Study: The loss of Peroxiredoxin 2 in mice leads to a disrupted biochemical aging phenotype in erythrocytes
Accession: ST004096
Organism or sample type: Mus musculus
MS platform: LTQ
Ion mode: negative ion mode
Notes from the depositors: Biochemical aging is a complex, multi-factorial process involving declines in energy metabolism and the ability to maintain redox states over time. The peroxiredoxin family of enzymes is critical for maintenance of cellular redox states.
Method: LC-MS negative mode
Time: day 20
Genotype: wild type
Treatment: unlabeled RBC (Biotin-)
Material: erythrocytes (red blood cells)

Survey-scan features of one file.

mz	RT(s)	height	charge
459.2	293	1.5e3	-
577.5	293	1.5e3	-
304.4	293	1.3e3	-
144.3	294	7.3e3	-
328.3	294	3.3e3	-
302.3	294	2.5e3	-
416.9	294	2.3e3	-
403.9	294	2.2e3	-
546.2	294	1.8e3	-
462.6	294	1.7e3	-
507.0	294	1.6e3	-
475.8	294	2.1e3	-
490.9	294	2.0e3	-
454.9	294	1.7e3	-
498.4	294	1.4e3	-
122.3	295	1.4e4	-
288.2	295	3.5e3	-
327.6	295	3.3e3	-
443.7	295	2.7e3	-
399.5	295	2.7e3	-
432.4	295	2.5e3	-
434.4	295	2.5e3	-
566.4	295	1.9e3	-
531.3	295	1.5e3	-
250.8	295	1.1e4	-
136.2	295	7.8e3	-
202.3	295	6.9e3	-
460.2	295	6.6e3	-
607.9	295	5.1e3	-
273.1	295	4.6e3	-
247.1	295	4.1e3	-
394.9	295	3.9e3	-
536.7	295	3.5e3	-
428.4	295	3.3e3	-
608.6	295	3.3e3	-
387.7	295	3.2e3	-
483.2	295	3.2e3	-
370.0	295	3.0e3	-
638.8	295	3.0e3	-
579.9	295	2.8e3	-
564.8	295	2.6e3	-
449.9	295	2.4e3	-
485.4	295	2.4e3	-
634.9	295	2.3e3	-
495.5	295	2.2e3	-
754.4	295	2.0e3	-
354.3	295	2.0e3	-
565.5	295	1.9e3	-
811.4	295	1.8e3	-
499.2	295	1.5e3	-
613.9	295	1.4e3	-
280.4	295	8.9e3	-
378.4	295	5.9e3	-
140.2	295	5.6e3	-
436.5	295	5.5e3	-
446.0	295	5.2e3	-
471.9	295	4.6e3	-
286.6	295	4.3e3	-
246.1	295	3.9e3	-
425.1	295	3.9e3	-
234.0	295	3.7e3	-
476.5	295	3.7e3	-
685.2	295	3.7e3	1
428.9	295	3.6e3	-
388.6	295	3.5e3	-
423.6	295	3.5e3	-
393.0	295	3.4e3	-
794.3	295	3.4e3	-
248.2	295	3.3e3	-
306.3	295	3.1e3	-
607.0	295	3.0e3	-
274.4	295	2.9e3	-
450.7	295	2.8e3	-
462.2	295	2.8e3	-
419.3	295	2.8e3	-
433.4	295	2.7e3	-
598.6	295	2.6e3	-
335.5	295	2.5e3	-
614.4	295	2.2e3	-
534.5	295	2.0e3	-
611.0	295	1.9e3	-
489.2	295	1.9e3	-
576.0	295	1.6e3	-
682.8	295	1.6e3	-
266.4	296	8.2e3	-
203.0	296	5.8e3	-
374.3	296	5.1e3	-
300.4	296	5.0e3	-
249.2	296	4.9e3	-
348.7	296	4.9e3	-
424.8	296	4.9e3	-
455.7	296	4.7e3	-
216.1	296	3.7e3	-
795.4	296	3.6e3	-
375.2	296	3.5e3	-
474.9	296	3.5e3	-
379.4	296	3.4e3	-
506.5	296	3.3e3	-
540.7	296	3.1e3	-
429.4	296	2.9e3	-
